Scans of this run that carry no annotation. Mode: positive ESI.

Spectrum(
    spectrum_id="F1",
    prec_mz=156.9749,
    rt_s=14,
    MZ=[81.0493, 82.0572, 83.0650, 93.0486, 95.0648, 110.0750, 111.0660, 111.0787, 125.0077, 142.9871, 154.9515],
    intensity=[0.16, 0.09, 0.33, 0.29, 0.05, 1.00, 0.06, 0.08, 0.06, 0.08, 0.06]
)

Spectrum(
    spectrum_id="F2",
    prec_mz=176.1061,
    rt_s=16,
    MZ=[68.0553, 70.0697, 71.0723, 84.0483, 86.0651, 98.0637, 113.0744, 114.0593, 116.0746, 130.0983, 159.0794],
    intensity=[0.03, 1.00, 0.05, 0.03, 0.02, 0.07, 0.36, 0.07, 0.12, 0.07, 0.13]
)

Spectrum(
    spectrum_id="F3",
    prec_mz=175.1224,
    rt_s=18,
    MZ=[70.0699, 71.0690, 84.0859, 85.0179, 86.9996, 87.0488, 98.0631, 98.9794, 101.0126, 105.0087, 113.0737, 116.0235, 116.0742, 119.0224, 130.1031, 131.0065, 133.0345, 134.0345, 146.0317, 158.0971, 161.0331, 162.0269],
    intensity=[1.00, 0.05, 0.08, 0.05, 0.05, 0.07, 0.05, 0.05, 0.09, 0.13, 0.15, 0.06, 0.14, 0.10, 0.13, 0.08, 0.06, 0.06, 0.06, 0.07, 0.04, 0.05]
)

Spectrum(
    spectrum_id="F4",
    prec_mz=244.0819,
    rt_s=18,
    MZ=[84.0856, 84.9630, 126.9761, 135.0020, 144.9872, 146.9838, 153.0123, 154.9722, 162.9972, 163.9978, 164.9953, 172.9809, 181.0087, 182.9665, 190.1064, 190.9919, 191.9921, 192.9905, 200.9769, 218.9865, 219.9874, 220.9842],
    intensity=[0.12, 0.09, 0.17, 0.11, 0.31, 0.09, 0.16, 0.14, 1.00, 0.36, 0.29, 0.16, 0.09, 0.09, 0.08, 0.72, 0.19, 0.29, 0.18, 0.82, 0.34, 0.44]
)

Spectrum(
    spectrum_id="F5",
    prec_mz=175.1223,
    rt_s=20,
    MZ=[68.0518, 70.0695, 71.0530, 84.0853, 84.9641, 86.9983, 98.0637, 98.9802, 101.0121, 105.0069, 112.0894, 112.9948, 113.0749, 116.0749, 119.0237, 130.1000, 131.0204, 137.0318, 149.0120, 149.0338, 159.0796, 175.1219],
    intensity=[0.06, 1.00, 0.08, 0.12, 0.18, 0.07, 0.10, 0.09, 0.07, 0.08, 0.06, 0.06, 0.12, 0.18, 0.06, 0.25, 0.08, 0.06, 0.06, 0.11, 0.06, 0.05]
)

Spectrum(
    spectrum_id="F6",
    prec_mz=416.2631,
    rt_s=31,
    MZ=[86.1002, 132.1064, 152.0601, 156.9859, 172.0861, 190.0979, 193.0044, 207.1234, 208.1062, 257.1743, 275.1853, 276.1862, 285.1694, 286.1561, 303.1786, 304.1804, 305.1789, 306.0901, 319.1564, 321.1894, 322.1918, 323.1916],
    intensity=[0.11, 0.12, 0.06, 0.05, 0.12, 0.07, 0.09, 0.06, 0.05, 0.08, 0.26, 0.06, 0.35, 0.12, 1.00, 0.27, 0.23, 0.08, 0.06, 0.28, 0.10, 0.05]
)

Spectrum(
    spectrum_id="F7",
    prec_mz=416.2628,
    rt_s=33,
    MZ=[86.1017, 132.1060, 152.0630, 172.0837, 190.0962, 224.0849, 257.1768, 258.1587, 275.1856, 276.1879, 285.0989, 285.1685, 286.1587, 287.1625, 303.1799, 304.1810, 305.1800, 306.0868, 319.1562, 321.1901, 322.1910, 323.1872],
    intensity=[0.11, 0.12, 0.05, 0.09, 0.08, 0.09, 0.05, 0.06, 0.21, 0.05, 0.05, 0.28, 0.11, 0.06, 1.00, 0.22, 0.13, 0.06, 0.06, 0.30, 0.05, 0.08]
)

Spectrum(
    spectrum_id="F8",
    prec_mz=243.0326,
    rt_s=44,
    MZ=[84.0849, 116.0538, 116.0745, 133.0566, 134.0638, 144.0496, 162.0590, 163.0627, 172.0101, 185.0457, 188.0390, 190.0215, 199.0441, 200.0049, 207.0222, 208.0323, 218.0153, 219.9964, 225.0337, 226.0420, 236.0264, 238.0072],
    intensity=[0.05, 0.09, 0.05, 0.03, 0.25, 0.09, 1.00, 0.12, 0.07, 0.08, 0.04, 0.16, 0.05, 0.06, 0.04, 0.28, 0.07, 0.05, 0.04, 0.23, 0.08, 0.08]
)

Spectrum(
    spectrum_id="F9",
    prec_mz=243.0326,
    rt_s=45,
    MZ=[84.0854, 116.0536, 134.0637, 135.0666, 144.0505, 162.0588, 163.0621, 172.0118, 185.0462, 188.0383, 190.0219, 199.0430, 200.0056, 207.0243, 208.0324, 209.0345, 218.0158, 219.9960, 225.0336, 226.0420, 236.0253, 238.0062],
    intensity=[0.03, 0.11, 0.22, 0.03, 0.06, 1.00, 0.09, 0.06, 0.04, 0.05, 0.14, 0.03, 0.04, 0.04, 0.31, 0.03, 0.07, 0.03, 0.03, 0.21, 0.11, 0.07]
)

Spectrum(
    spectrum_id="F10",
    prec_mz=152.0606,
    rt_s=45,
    MZ=[89.0440, 92.0524, 98.9794, 104.0536, 105.0071, 105.0418, 105.0602, 106.0688, 109.0260, 110.0127, 110.0387, 115.0456, 116.0544, 123.0179, 128.0463, 132.0495, 133.0547, 134.0496, 135.0342, 136.0408, 146.0320, 152.0609],
    intensity=[0.05, 0.04, 0.04, 0.21, 0.10, 0.07, 0.11, 0.04, 0.10, 0.05, 0.40, 0.05, 0.11, 0.05, 0.05, 0.05, 0.15, 0.07, 1.00, 0.13, 0.05, 0.35]
)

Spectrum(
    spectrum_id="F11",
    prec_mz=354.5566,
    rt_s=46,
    MZ=[86.1004, 132.1062, 134.0641, 144.0481, 162.0586, 163.0617, 172.0098, 185.0459, 190.0217, 199.0428, 208.0479, 217.0514, 218.0157, 219.9955, 226.0402, 230.0421, 236.0249, 238.0056, 243.0335, 254.0361, 256.0172, 280.0147],
    intensity=[0.22, 0.29, 0.09, 0.03, 1.00, 0.10, 0.03, 0.07, 0.06, 0.29, 0.62, 0.03, 0.04, 0.09, 0.04, 0.06, 0.05, 0.23, 0.04, 0.13, 0.13, 0.04]
)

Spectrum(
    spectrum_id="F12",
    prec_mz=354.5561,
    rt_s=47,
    MZ=[86.1010, 110.0744, 120.0847, 132.1056, 134.0644, 162.0590, 163.0620, 185.0459, 190.0206, 194.0512, 199.0431, 208.0479, 219.9959, 221.0374, 226.0422, 230.0406, 236.0274, 238.0049, 239.0114, 254.0366, 256.0161, 280.0154],
    intensity=[0.16, 0.03, 0.03, 0.19, 0.07, 1.00, 0.08, 0.08, 0.04, 0.03, 0.29, 0.59, 0.12, 0.05, 0.05, 0.04, 0.06, 0.25, 0.03, 0.14, 0.12, 0.05]
)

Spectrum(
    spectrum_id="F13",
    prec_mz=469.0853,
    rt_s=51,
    MZ=[118.0892, 120.0854, 162.0584, 166.0885, 199.0431, 208.0470, 221.0353, 222.0362, 224.0173, 230.0424, 240.0473, 242.0246, 243.0325, 246.0400, 247.0422, 247.1315, 264.0387, 265.0433, 266.0307, 365.0721, 383.0229, 383.0840],
    intensity=[0.02, 0.03, 0.19, 0.03, 0.05, 0.09, 0.02, 0.04, 0.03, 0.04, 0.06, 0.03, 0.05, 1.00, 0.12, 0.03, 0.08, 0.03, 0.02, 0.02, 0.03, 0.02]
)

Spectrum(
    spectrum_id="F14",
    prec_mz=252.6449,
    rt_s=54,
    MZ=[84.0853, 86.1009, 110.0737, 116.0740, 120.0862, 130.0920, 136.0640, 137.0496, 138.0534, 147.1177, 162.0593, 175.1236, 176.0406, 178.0591, 194.0533, 198.9354, 216.9468, 222.0475, 234.9552, 235.9576, 236.0300, 240.0549],
    intensity=[0.06, 0.04, 0.07, 0.04, 0.12, 0.07, 0.07, 1.00, 0.06, 0.05, 0.07, 0.07, 0.08, 0.05, 0.09, 0.05, 0.05, 0.04, 0.30, 0.04, 0.05, 0.04]
)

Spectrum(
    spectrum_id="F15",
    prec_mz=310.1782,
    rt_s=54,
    MZ=[70.0698, 84.0492, 84.0870, 84.9626, 98.0626, 116.0759, 120.0849, 126.0588, 129.1060, 136.0798, 146.0654, 162.0582, 166.0889, 201.9834, 210.0130, 213.1266, 219.9947, 238.0056, 239.0070, 240.0624, 256.0165, 257.0197],
    intensity=[0.05, 0.02, 0.05, 0.03, 0.04, 0.07, 0.07, 0.03, 0.03, 0.03, 0.09, 0.05, 0.06, 0.06, 0.04, 0.25, 0.39, 1.00, 0.09, 0.03, 0.46, 0.08]
)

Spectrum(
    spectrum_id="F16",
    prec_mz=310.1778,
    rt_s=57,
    MZ=[70.0692, 84.0469, 84.0854, 110.0766, 116.0751, 116.9872, 117.0780, 120.0837, 130.0900, 136.0787, 146.0635, 150.0603, 162.0577, 201.9858, 213.1264, 219.9953, 222.0450, 238.0052, 239.0107, 256.0154, 257.0203, 310.1784],
    intensity=[0.14, 0.07, 0.09, 0.07, 0.14, 0.11, 0.06, 0.23, 0.09, 0.13, 0.31, 0.07, 0.06, 0.08, 0.58, 0.64, 0.08, 1.00, 0.10, 0.58, 0.13, 0.09]
)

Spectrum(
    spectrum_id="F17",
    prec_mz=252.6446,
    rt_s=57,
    MZ=[70.0705, 84.0479, 84.0855, 86.1008, 110.0770, 116.0754, 120.0843, 130.0900, 137.0497, 158.0961, 158.9314, 175.1218, 176.0398, 194.0521, 195.1161, 198.9351, 201.0244, 213.9286, 216.9440, 234.9549, 235.9548, 236.9530],
    intensity=[0.05, 0.10, 0.09, 0.07, 0.07, 0.06, 0.06, 0.12, 0.46, 0.05, 0.06, 0.05, 0.06, 0.06, 0.13, 0.08, 0.06, 0.05, 0.15, 1.00, 0.06, 0.06]
)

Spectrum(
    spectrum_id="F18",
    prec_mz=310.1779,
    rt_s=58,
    MZ=[70.0699, 84.0846, 98.0653, 98.9788, 116.0747, 120.0841, 126.0593, 130.0913, 136.0796, 146.0650, 147.1173, 162.0603, 166.0937, 178.0569, 213.1269, 214.1306, 219.9962, 238.0052, 239.0100, 256.0140, 257.0190, 294.9189],
    intensity=[0.20, 0.15, 0.07, 0.08, 0.32, 0.10, 0.11, 0.09, 0.10, 0.22, 0.11, 0.07, 0.10, 0.07, 0.68, 0.08, 0.38, 1.00, 0.15, 0.62, 0.07, 0.10]
)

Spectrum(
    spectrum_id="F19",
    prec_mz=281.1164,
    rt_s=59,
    MZ=[70.0693, 84.0490, 84.0861, 103.0562, 110.0722, 120.0851, 121.0878, 136.0806, 137.0493, 146.0654, 147.1167, 151.1272, 152.0606, 155.0856, 158.0631, 165.0605, 219.1864, 233.1124, 235.1830, 236.1866, 238.0059, 263.9074],
    intensity=[0.11, 0.05, 0.11, 0.17, 0.06, 1.00, 0.11, 0.17, 0.08, 0.07, 0.09, 0.26, 0.06, 0.06, 0.07, 0.12, 0.06, 0.06, 0.38, 0.10, 0.06, 0.11]
)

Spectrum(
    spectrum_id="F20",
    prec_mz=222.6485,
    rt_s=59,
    MZ=[70.0701, 84.0496, 84.0850, 84.9611, 86.1010, 91.0597, 107.0548, 110.0374, 110.0758, 116.0528, 130.0894, 132.0846, 134.0643, 135.0334, 144.0500, 147.1153, 153.0422, 162.0586, 174.9871, 176.9851, 178.0777, 184.9714],
    intensity=[0.08, 0.05, 0.09, 0.05, 0.11, 0.05, 0.07, 0.05, 0.07, 0.13, 0.08, 0.08, 0.22, 0.06, 0.20, 0.05, 0.07, 1.00, 0.08, 0.05, 0.18, 0.07]
)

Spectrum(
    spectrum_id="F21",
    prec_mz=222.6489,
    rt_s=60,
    MZ=[84.0496, 84.0856, 86.1008, 105.0752, 106.0691, 107.0533, 116.0531, 129.1048, 130.0695, 130.0914, 132.0849, 134.0647, 144.0486, 147.1167, 150.0574, 153.0431, 161.0495, 162.0590, 164.0363, 174.9901, 178.0764, 184.9723],
    intensity=[0.08, 0.17, 0.12, 0.07, 0.07, 0.10, 0.20, 0.07, 0.11, 0.11, 0.16, 0.36, 0.25, 0.08, 0.06, 0.07, 0.08, 1.00, 0.09, 0.14, 0.21, 0.07]
)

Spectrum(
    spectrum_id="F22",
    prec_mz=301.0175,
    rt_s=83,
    MZ=[86.1010, 108.0723, 110.0736, 146.0127, 146.0648, 155.9989, 184.0740, 185.0862, 186.0922, 187.0962, 188.0557, 204.0395, 219.0460, 219.9733, 219.9970, 221.0621, 222.0126, 223.0591, 230.9348, 248.9447, 261.9121, 263.9104],
    intensity=[0.08, 0.17, 0.08, 0.11, 0.09, 0.08, 0.09, 0.48, 1.00, 0.15, 0.08, 0.10, 0.13, 0.10, 0.08, 0.64, 0.12, 0.28, 0.09, 0.13, 0.08, 0.09]
)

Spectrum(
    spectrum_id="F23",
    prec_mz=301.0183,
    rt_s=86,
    MZ=[86.1014, 107.0647, 108.0724, 128.0064, 130.0910, 146.0627, 169.0663, 185.0851, 186.0932, 187.0970, 204.0360, 205.0448, 212.9253, 219.0471, 221.0612, 223.0598, 230.9342, 248.9469, 261.9140, 263.9060, 266.9528, 276.0770],
    intensity=[0.06, 0.14, 0.19, 0.06, 0.06, 0.08, 0.07, 0.47, 1.00, 0.08, 0.17, 0.06, 0.10, 0.07, 0.53, 0.16, 0.11, 0.09, 0.09, 0.08, 0.08, 0.09]
)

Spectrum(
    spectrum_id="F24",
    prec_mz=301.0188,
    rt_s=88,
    MZ=[84.0858, 86.1004, 107.0629, 108.0731, 129.1055, 146.0627, 159.0018, 164.0291, 169.0676, 185.0849, 186.0938, 204.0370, 212.9209, 219.0442, 221.0610, 222.0673, 223.0602, 230.9320, 236.0862, 248.9419, 263.9054, 266.9538],
    intensity=[0.09, 0.06, 0.09, 0.17, 0.05, 0.06, 0.05, 0.05, 0.06, 0.39, 1.00, 0.09, 0.09, 0.06, 0.52, 0.06, 0.16, 0.12, 0.06, 0.08, 0.08, 0.09]
)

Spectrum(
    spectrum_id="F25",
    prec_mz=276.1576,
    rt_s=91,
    MZ=[84.0499, 84.0848, 86.0996, 110.0741, 117.0680, 130.0889, 132.1054, 143.1221, 169.9370, 189.1261, 198.9338, 201.9218, 213.9257, 216.9439, 217.9447, 234.9550, 235.9518, 236.9528, 248.9440, 252.9651, 253.9658, 254.9663],
    intensity=[0.04, 0.04, 0.05, 0.03, 0.03, 0.03, 0.08, 0.06, 0.03, 0.03, 0.10, 0.03, 0.03, 0.14, 0.03, 1.00, 0.09, 0.08, 0.04, 0.32, 0.03, 0.03]
)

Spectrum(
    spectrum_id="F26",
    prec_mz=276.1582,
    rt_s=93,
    MZ=[86.1002, 110.0757, 120.0855, 132.1053, 136.0802, 143.1234, 169.9370, 170.9698, 174.9853, 188.9804, 189.1277, 198.9343, 201.9228, 203.9413, 213.9265, 216.9428, 234.9546, 235.9567, 236.9542, 248.9439, 252.9648, 253.9634],
    intensity=[0.04, 0.04, 0.03, 0.10, 0.02, 0.06, 0.03, 0.02, 0.02, 0.03, 0.03, 0.08, 0.02, 0.03, 0.04, 0.13, 1.00, 0.06, 0.10, 0.03, 0.38, 0.04]
)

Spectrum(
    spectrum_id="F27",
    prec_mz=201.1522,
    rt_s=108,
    MZ=[70.0694, 86.1012, 115.0598, 117.0610, 118.0693, 130.0699, 130.1007, 132.0850, 140.9633, 142.0689, 143.0772, 144.0841, 146.0645, 156.9773, 158.9734, 159.0963, 170.0623, 174.9889, 175.1228, 176.9841, 184.9723, 194.9959],
    intensity=[0.11, 0.19, 0.26, 0.13, 1.00, 0.18, 0.07, 0.28, 0.10, 0.32, 0.42, 0.28, 0.74, 0.14, 0.18, 0.14, 0.14, 0.32, 0.15, 0.64, 0.15, 0.17]
)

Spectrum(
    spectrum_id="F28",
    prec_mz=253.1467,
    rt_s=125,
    MZ=[70.0711, 84.0850, 103.0571, 120.0853, 130.0903, 136.0793, 147.1160, 169.9361, 174.9870, 183.9143, 198.9331, 213.9258, 216.9447, 234.9550, 235.9544, 236.9540, 244.1735],
    intensity=[0.03, 0.04, 0.04, 0.15, 0.02, 0.04, 0.03, 0.03, 0.03, 0.02, 0.09, 0.02, 0.19, 1.00, 0.08, 0.08, 0.02]
)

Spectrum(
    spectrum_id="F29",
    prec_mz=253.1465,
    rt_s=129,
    MZ=[84.0845, 103.0578, 120.0850, 129.1057, 144.0859, 147.1157, 169.9370, 198.9339, 213.9267, 216.9439, 218.9417, 234.9543, 235.9554, 236.9530, 244.1680],
    intensity=[0.06, 0.05, 0.26, 0.02, 0.03, 0.03, 0.03, 0.11, 0.02, 0.19, 0.02, 1.00, 0.09, 0.07, 0.03]
)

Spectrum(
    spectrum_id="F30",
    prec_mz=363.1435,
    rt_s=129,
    MZ=[86.0405, 86.1002, 110.0749, 130.0923, 136.0780, 146.0669, 147.1165, 150.0588, 156.0847, 167.0497, 229.0828, 260.1081, 261.1168, 278.1159, 292.9050, 304.0958, 305.1013, 306.0976, 336.9223, 337.2057, 338.9135],
    intensity=[0.14, 0.06, 0.06, 0.08, 0.07, 0.05, 0.05, 0.05, 0.06, 0.05, 0.06, 0.29, 0.06, 0.34, 0.05, 1.00, 0.14, 0.06, 0.05, 0.12, 0.07]
)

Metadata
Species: Mus musculus
Acquired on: impact
This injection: method: LC-MS C18 positive ESI, maXis Impact; extract: 50% methanol; infection phase: post; health: Chagas disease (infected); treatment: Trypanosoma cruzi infection (CL+Luc); latitude and longitude as deposited: 32.84 N, 117.26 W; material: feces; time: day 3 post-infection
